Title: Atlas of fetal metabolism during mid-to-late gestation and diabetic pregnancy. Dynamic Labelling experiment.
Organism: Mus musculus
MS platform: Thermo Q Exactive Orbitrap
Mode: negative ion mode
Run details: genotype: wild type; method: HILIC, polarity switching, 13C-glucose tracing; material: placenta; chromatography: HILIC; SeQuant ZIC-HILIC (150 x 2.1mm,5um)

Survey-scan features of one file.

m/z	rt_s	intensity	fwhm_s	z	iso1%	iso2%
268.9238	999	1.9e5	106	-	-	-
206.9489	999	1.9e5	119	-	-	-
277.9240	999	1.9e5	102	-	-	-
440.8591	999	1.2e5	54	-	-	-
612.7946	999	2.9e4	34	-	-	-
589.9097	999	2.4e4	85	-	-	-
434.8528	999	2.4e4	58	-	-	-
253.9264	999	2.0e4	75	-	-	-
464.8109	999	1.9e4	126	-	-	-
264.9077	999	1.7e4	109	-	-	-
488.8282	999	1.7e4	75	-	-	-
370.8713	999	1.7e4	61	-	-	-
629.9022	999	1.6e4	61	-	-	-
272.9212	999	1.6e4	99	-	-	-
474.8467	999	1.6e4	55	-	-	-
570.7759	999	1.4e4	75	-	-	-
280.9417	999	1.3e4	106	-	-	-
429.8369	999	1.3e4	45	-	-	-
114.9349	999	9.2e3	95	-	-	-
424.8346	999	8.9e3	24	-	-	-
103.0023	999	7.2e3	28	-	-	-
224.9149	1003	3.2e4	159	-	-	-
321.0106	1003	3.1e4	186	-	-	-
240.9490	1003	3.0e4	242	-	-	-
448.8360	1003	3.0e4	116	1	43	-
306.9208	1003	2.8e4	109	-	-	-
539.9120	1003	1.9e4	61	-	-	-
304.9002	1003	1.8e4	88	-	-	-
180.9597	1003	1.7e4	88	-	-	-
361.0029	1003	1.7e4	169	-	-	-
436.8421	1003	1.6e4	61	-	-	-
293.9191	1003	1.5e4	88	-	-	-
466.9668	1003	1.4e4	75	-	-	-
384.8747	1003	1.2e4	14	-	-	-
548.7941	1003	1.0e4	99	-	-	-
192.1019	1003	8.2e3	58	-	-	-
127.9468	1003	8.1e3	28	-	-	-
187.9541	1003	7.7e3	38	-	-	-
140.9849	1003	7.3e3	38	-	-	-
144.0653	1003	7.2e3	24	-	-	-
171.9592	1006	1.0e5	122	-	-	-
483.9458	1006	4.2e4	122	-	-	-
166.0605	1006	1.9e4	105	-	-	-
211.9519	1006	1.7e4	102	-	-	-
396.8512	1006	1.7e4	72	-	-	-
588.7876	1006	1.6e4	78	-	-	-
359.8902	1006	1.6e4	116	-	-	-
425.8518	1006	1.3e4	169	-	-	-
331.8930	1006	9.6e3	21	-	-	-
523.9381	1009	2.8e4	109	-	-	-
604.7635	1009	2.1e4	116	-	-	-
363.8661	1009	1.9e4	119	-	-	-
145.9822	1009	1.7e4	146	-	-	-
406.8802	1009	1.6e4	68	-	-	-
238.9284	1009	1.1e4	68	-	-	-
295.9064	1009	1.1e4	58	-	-	-
402.8710	1009	1.1e4	31	-	-	-
543.7889	1009	9.7e3	48	-	-	-
246.9417	1009	9.3e3	48	-	-	-
260.1285	1009	9.1e3	21	-	-	-
391.8662	1009	8.1e3	34	-	-	-
417.9744	1013	6.0e4	166	-	-	-
105.9346	1013	1.6e4	105	-	-	-
132.9221	1013	9.1e3	41	-	-	-
82.0285	1013	7.8e3	51	-	-	-
291.9104	1013	7.1e3	51	-	-	-
343.8695	1016	2.7e4	166	-	-	-
291.1994	1016	1.6e4	311	-	-	-
167.0525	1016	1.2e4	159	-	-	-
692.7171	1016	9.9e3	51	-	-	-
534.8123	1016	8.8e3	31	-	-	-
256.9261	1020	1.0e4	48	-	-	-
125.0594	1020	1.0e4	399	-	-	-
582.7825	1023	1.5e4	169	-	-	-
311.1680	1023	1.4e4	281	-	-	-
198.9355	1023	1.1e4	129	-	-	-
97.0281	1023	1.0e4	212	-	-	-
156.9071	1026	9.3e4	51	1	20	32
366.8873	1026	1.2e4	109	-	-	-
377.9819	1030	7.9e4	182	-	-	-
160.9087	1030	3.0e4	45	-	-	-
340.9082	1030	1.8e4	129	-	-	-
348.8817	1030	9.4e3	65	-	-	-
335.8819	1030	7.4e3	24	-	-	-
313.0139	1030	7.4e3	27	-	-	-
382.8641	1033	4.6e4	182	-	-	-
266.9285	1033	4.3e4	248	-	-	-
296.9075	1033	1.4e4	386	-	-	-
352.0026	1033	1.1e4	162	-	-	-
151.0751	1033	7.2e3	27	-	-	-
300.9159	1037	3.2e4	327	-	-	-
342.8715	1037	2.9e4	320	-	-	-
542.7898	1037	2.3e4	212	-	-	-
282.9108	1037	1.3e4	169	-	-	-
670.7358	1037	1.3e4	129	-	-	-
99.0186	1037	8.7e3	48	-	-	-
164.0341	1037	8.0e3	55	-	-	-
648.7555	1037	7.7e3	17	-	-	-
136.9351	1037	7.4e3	38	-	-	-
460.8422	1040	1.9e4	311	-	-	-
94.9824	1040	1.6e4	209	-	-	-
323.8733	1040	1.5e4	159	-	-	-
234.9206	1040	1.4e4	248	-	-	-
426.8569	1040	1.3e4	176	-	-	-
164.9631	1040	8.4e3	27	-	-	-
178.0532	1044	7.3e3	24	-	-	-
482.8232	1047	4.0e4	176	-	-	-
274.9367	1047	1.2e4	232	-	-	-
305.2148	1047	1.0e4	202	-	-	-
438.8638	1047	8.0e3	20	-	-	-
388.0287	1047	7.6e3	30	-	-	-
274.8779	1047	7.6e3	27	-	-	-
208.9336	1054	1.6e4	75	-	-	-
269.1026	1054	8.3e3	20	-	-	-
140.9849	1054	7.3e3	17	-	-	-
259.9319	1054	7.1e3	41	-	-	-
232.9238	1057	1.4e5	265	-	-	-
156.9429	1057	4.1e4	284	-	-	-
340.8671	1057	1.2e4	142	-	-	-
125.8988	1057	8.8e3	72	-	-	-
235.1807	1057	8.1e3	65	-	-	-
321.8943	1057	7.9e3	37	-	-	-
264.1598	1057	7.8e3	13	-	-	-
351.8571	1061	9.2e3	68	-	-	-
417.1789	1061	9.1e3	44	-	-	-
213.1486	1061	8.0e3	54	-	-	-
328.1676	1061	7.8e3	34	-	-	-
250.9182	1061	7.5e3	37	-	-	-
184.9368	1061	7.5e3	27	-	-	-
120.0442	1061	7.1e3	31	-	-	-
277.1437	1061	7.1e3	34	-	-	-
158.9428	1064	1.3e4	242	-	-	-
558.7646	1064	1.0e4	141	-	-	-
255.0390	1064	1.0e4	162	-	-	-
442.8307	1067	1.8e4	261	-	-	-
174.9609	1067	1.3e4	242	-	-	-
325.8933	1071	1.6e4	238	-	-	-
269.9280	1071	1.0e4	106	-	-	-
123.0074	1071	9.9e3	88	-	-	-
411.8310	1071	9.5e3	95	-	-	-
367.8539	1071	8.3e3	27	-	-	-
355.8772	1074	2.8e4	389	-	-	-
385.8598	1074	2.4e4	297	-	-	-
522.8159	1074	1.1e4	132	-	-	-
172.1411	1074	9.0e3	72	-	-	-
91.0287	1074	8.5e3	17	-	-	-
316.8924	1078	6.6e4	392	-	-	-
290.8876	1078	1.6e4	172	-	-	-
118.9503	1078	1.1e4	126	-	-	-
260.1286	1078	8.1e3	27	-	-	-
136.9351	1078	7.9e3	21	-	-	-
400.8403	1081	1.3e4	145	-	-	-
416.8522	1085	4.1e4	303	-	-	-
122.0315	1085	1.0e4	281	-	-	-
348.8819	1085	8.5e3	24	-	-	-
269.1026	1085	7.1e3	27	-	-	-
146.9861	1091	8.9e3	44	-	-	-
163.0388	1091	6.8e3	28	-	-	-
166.0604	1095	1.8e4	40	-	-	-
107.0349	1098	1.1e4	85	-	-	-
574.7820	1098	8.6e3	14	-	-	-
273.8825	1102	3.2e4	120	-	-	-
134.8933	1102	1.7e4	71	-	-	-
536.7823	1102	1.0e4	57	-	-	-
319.8982	1102	9.9e3	202	-	-	-
279.9059	1102	8.7e3	107	-	-	-
250.9181	1102	8.2e3	57	-	-	-
234.8713	1105	2.2e4	133	-	-	-
274.8799	1105	1.6e4	117	-	-	-
196.9090	1105	1.5e4	127	-	-	-
338.8633	1105	1.5e4	338	-	-	-
91.0288	1105	1.1e4	17	-	-	-
171.0763	1105	8.2e3	40	-	-	-
136.9351	1105	7.3e3	30	-	-	-
392.8335	1108	3.3e4	402	-	-	-
242.8720	1108	1.7e4	104	-	-	-
162.8921	1108	1.5e4	144	-	-	-
350.8596	1108	1.4e4	137	-	-	-
358.8795	1108	1.0e4	27	-	-	-
194.9134	1108	9.1e3	30	-	-	-
358.8919	1108	8.9e3	27	-	-	-
272.8826	1112	1.5e5	124	-	-	-
237.8702	1112	2.4e4	134	-	-	-
176.8941	1112	2.1e4	117	-	-	-
178.9017	1112	1.7e4	163	-	-	-
94.0285	1112	8.3e3	17	-	-	-
351.8582	1112	7.5e3	40	-	-	-
195.9047	1115	2.0e5	127	-	-	-
117.9273	1115	1.6e5	183	-	-	-
114.9327	1115	7.5e4	173	-	-	-
192.9103	1115	6.4e4	120	-	-	-
118.9255	1115	3.9e4	179	-	-	-
240.8699	1115	3.7e4	123	-	-	-
238.8692	1115	2.6e4	130	-	-	-
236.8695	1115	1.7e4	104	-	-	-
239.8705	1115	1.6e4	189	-	-	-
358.8472	1115	1.4e4	327	-	-	-
156.9198	1115	1.1e4	80	-	-	-
143.9143	1115	1.1e4	189	-	-	-
430.8191	1115	1.1e4	40	-	-	-
149.0595	1115	1.0e4	189	-	-	-
476.8176	1118	3.8e4	317	-	-	-
310.8848	1118	1.7e4	372	-	-	-
356.8647	1118	1.2e4	235	-	-	-
116.9229	1118	1.2e4	110	-	-	-
221.1174	1118	7.5e3	104	-	-	-
244.8741	1121	9.9e3	57	-	-	-
380.8613	1121	8.8e3	53	-	-	-
159.8926	1121	8.8e3	60	-	-	-
596.7635	1121	7.1e3	13	-	-	-
437.8253	1125	1.6e4	333	-	-	-
420.8535	1125	1.0e4	88	-	-	-
259.9201	1125	9.8e3	30	-	-	-
163.1116	1125	8.9e3	96	-	-	-
496.8032	1125	8.4e3	17	-	-	-
277.8999	1125	8.1e3	23	-	-	-
156.8934	1125	7.6e3	23	-	-	-
213.1486	1125	7.3e3	70	-	-	-
376.8593	1128	1.4e5	385	1	16	-
99.9244	1128	3.1e4	209	-	-	-
520.8074	1128	2.2e4	303	-	-	-
147.0287	1128	1.2e4	372	-	-	-
367.8537	1128	1.1e4	43	-	-	-
160.8914	1128	1.1e4	80	-	-	-
458.8063	1128	1.1e4	297	-	-	-
153.0908	1128	9.6e3	105	-	-	-
138.9091	1128	8.4e3	30	-	-	-
456.8327	1128	7.9e3	33	-	-	-
280.9416	1128	7.8e3	17	-	-	-
135.0285	1131	8.3e3	93	-	-	-
119.0336	1131	6.9e3	20	-	-	-
200.9563	1135	4.3e4	396	-	-	-
216.9336	1135	2.2e4	389	-	-	-
303.9112	1135	1.3e4	366	-	-	-
152.0009	1135	7.2e3	30	-	-	-
196.9023	1138	4.6e4	140	-	-	-
166.0605	1138	1.7e4	60	-	-	-
432.8262	1138	1.3e4	270	-	-	-
116.9315	1138	1.1e4	83	-	-	-
194.9139	1138	9.9e3	30	-	-	-
172.1412	1138	6.9e3	23	-	-	-
105.9346	1141	1.3e4	120	-	-	-
118.9314	1145	1.2e4	120	-	-	-
118.9407	1145	9.2e3	284	-	-	-
415.8439	1148	1.6e4	317	-	-	-
492.7922	1148	1.3e4	307	-	-	-
125.0231	1148	9.3e3	192	-	-	-
198.9354	1148	7.6e3	20	-	-	-
105.0543	1148	6.6e3	20	-	-	-
436.8387	1151	9.0e3	46	-	-	-
358.8911	1155	1.3e4	246	-	-	-
675.9002	1155	9.2e3	158	-	-	-
120.0441	1155	8.4e3	63	-	-	-
194.9141	1155	7.4e3	26	-	-	-
107.0237	1158	9.9e3	20	-	-	-
264.1599	1158	9.4e3	87	-	-	-
358.8792	1158	8.8e3	36	-	-	-
352.8408	1161	1.9e4	300	-	-	-
276.9316	1161	1.4e4	349	-	-	-
662.8270	1161	7.9e3	49	-	-	-
436.8256	1168	5.7e4	357	-	-	-
292.8909	1168	1.5e4	261	-	-	-
430.8173	1168	1.4e4	239	-	-	-
253.0857	1168	9.3e3	33	-	-	-
149.0455	1168	8.4e3	56	-	-	-
255.0389	1168	8.3e3	33	-	-	-
412.8612	1168	8.0e3	40	-	-	-
166.0473	1171	1.1e4	36	-	-	-
644.8165	1171	9.6e3	33	-	-	-
480.8323	1174	8.0e3	63	-	-	-
337.8663	1178	3.0e4	341	-	-	-
282.9105	1178	9.0e3	13	-	-	-
92.0331	1178	8.7e3	33	-	-	-
377.1412	1178	8.6e3	60	-	-	-
378.8563	1184	1.6e4	348	-	-	-
604.7631	1184	8.2e3	20	-	-	-
221.1173	1184	7.5e3	53	-	-	-
157.9080	1184	7.3e3	30	-	-	-
496.8042	1188	1.1e4	168	-	-	-
582.7819	1188	1.0e4	46	-	-	-
380.8613	1188	8.7e3	39	-	-	-
277.8998	1188	8.3e3	33	-	-	-
145.0856	1188	7.0e3	30	-	-	-
454.8366	1191	1.6e4	378	-	-	-
440.8589	1191	8.5e3	16	-	-	-
536.7976	1191	8.1e3	46	-	-	-
336.8670	1194	1.5e5	371	-	-	-
187.0965	1194	1.3e4	430	-	-	-
124.0503	1194	8.3e3	36	-	-	-
108.0441	1194	8.0e3	56	-	-	-
426.8558	1194	8.0e3	33	-	-	-
354.8775	1198	1.3e5	358	-	-	-
434.8624	1198	1.1e4	53	-	-	-
433.9481	1198	8.1e3	13	-	-	-
359.8675	1198	8.0e3	30	-	-	-
386.8464	1201	1.4e4	166	-	-	-
347.8579	1201	1.2e4	187	-	-	-
436.8386	1201	9.8e3	69	-	-	-
127.0136	1201	7.6e3	23	-	-	-
234.9439	1204	7.6e4	392	-	-	-
276.9003	1204	6.5e4	382	-	-	-
480.8321	1204	8.2e3	17	-	-	-
397.8370	1208	1.8e4	253	-	-	-
522.8154	1208	8.4e3	30	-	-	-
269.1027	1208	7.4e3	46	-	-	-
118.0076	1211	1.0e5	395	-	-	-
260.1285	1211	7.3e3	53	-	-	-
316.9049	1214	9.9e3	33	-	-	-
380.8737	1214	9.5e3	186	-	-	-
123.0074	1214	8.5e3	66	-	-	-
195.0501	1214	7.7e3	36	-	-	-
121.0506	1218	7.4e3	30	-	-	-
138.0296	1218	7.1e3	23	-	-	-
134.8933	1221	1.5e4	89	-	-	-
377.8408	1221	1.3e4	314	-	-	-
166.0473	1221	1.1e4	23	-	-	-
548.8285	1221	9.4e3	23	-	-	-
264.1598	1221	8.6e3	62	-	-	-
116.9229	1221	7.8e3	20	-	-	-
574.7814	1224	1.1e4	253	-	-	-
449.8694	1224	9.2e3	56	-	-	-
412.8613	1227	1.4e4	160	-	-	-
169.1221	1227	1.1e4	402	-	-	-
210.9307	1227	8.0e3	26	-	-	-
221.0809	1227	7.7e3	39	-	-	-
458.8507	1231	1.0e4	151	-	-	-
292.9032	1231	9.2e3	43	-	-	-
418.8585	1231	8.3e3	40	-	-	-
259.9200	1231	8.0e3	66	-	-	-
196.9479	1231	7.2e3	29	-	-	-
332.8957	1234	5.7e4	299	-	-	-
296.8743	1234	3.4e4	330	-	-	-
452.7996	1234	1.4e4	303	-	-	-
279.9058	1234	8.1e3	39	-	-	-
171.0763	1234	7.7e3	72	-	-	-
208.9336	1237	1.8e4	59	-	-	-
484.8783	1237	1.5e4	36	-	-	-
292.8743	1237	1.3e4	395	-	-	-
220.8863	1237	9.8e3	49	-	-	-
141.0015	1237	8.7e3	23	-	-	-
150.0006	1237	8.2e3	46	-	-	-
200.1726	1237	7.7e3	59	-	-	-
630.7767	1240	2.1e4	280	-	-	-
570.8099	1240	1.1e4	204	-	-	-
192.0220	1240	8.1e3	39	-	-	-
215.0552	1240	7.8e3	46	-	-	-
227.1644	1240	7.8e3	36	-	-	-
110.0710	1244	2.8e4	655	-	-	-
181.0607	1244	8.6e3	53	-	-	-
139.9742	1244	8.5e3	33	-	-	-
140.9850	1244	7.9e3	26	-	-	-
569.9359	1247	1.4e4	351	-	-	-
492.8619	1247	7.4e3	33	-	-	-
272.9291	1250	1.4e4	307	-	-	-
166.0470	1250	1.3e4	59	-	-	-
518.8167	1250	1.1e4	20	-	-	-
416.8404	1250	1.0e4	75	-	-	-
227.0917	1250	8.8e3	26	-	-	-
260.1286	1250	8.4e3	26	-	-	-
347.8578	1254	1.3e4	62	-	-	-
125.0231	1254	9.4e3	52	-	-	-
548.8288	1254	8.2e3	20	-	-	-
211.1330	1254	7.2e3	30	-	-	-
76.9811	1257	9.2e3	16	-	-	-
120.0441	1257	7.1e3	49	-	-	-
269.1025	1260	7.9e3	53	-	-	-
126.0295	1260	7.8e3	36	-	-	-
152.0010	1260	6.7e3	23	-	-	-
436.8385	1263	1.0e4	49	-	-	-
196.9480	1263	8.8e3	39	-	-	-
105.9346	1267	1.2e4	88	-	-	-
274.9369	1267	1.0e4	53	-	-	-
281.2673	1267	1.0e4	75	-	-	-
340.9080	1267	9.9e3	36	-	-	-
264.1598	1267	8.6e3	33	-	-	-
280.9149	1267	6.9e3	20	-	-	-
162.0297	1267	6.8e3	29	-	-	-
306.9209	1270	1.1e4	59	-	-	-
145.9822	1270	9.0e3	23	-	-	-
153.0293	1270	7.9e3	23	-	-	-
135.0287	1270	6.4e3	16	-	-	-
325.8931	1273	1.0e4	56	-	-	-
592.7929	1273	9.6e3	115	-	-	-
114.9568	1273	7.5e3	26	-	-	-
213.1486	1277	7.9e3	39	-	-	-
295.9107	1280	1.4e4	334	-	-	-
100.0391	1280	1.0e4	118	-	-	-
253.0857	1280	8.1e3	36	-	-	-
294.9109	1283	1.3e5	372	-	-	-
256.9151	1283	2.9e4	337	-	-	-
354.8898	1283	1.5e4	214	-	-	-
514.8160	1283	1.4e4	250	-	-	-
96.9959	1283	1.2e4	321	-	-	-
76.9810	1283	9.3e3	20	-	-	-
146.0347	1283	8.5e3	46	-	-	-
532.8517	1283	8.4e3	43	-	-	-
139.0387	1283	8.1e3	43	-	-	-
139.9742	1283	7.8e3	16	-	-	-
367.8528	1283	7.7e3	26	-	-	-
414.8568	1286	2.3e4	273	-	-	-
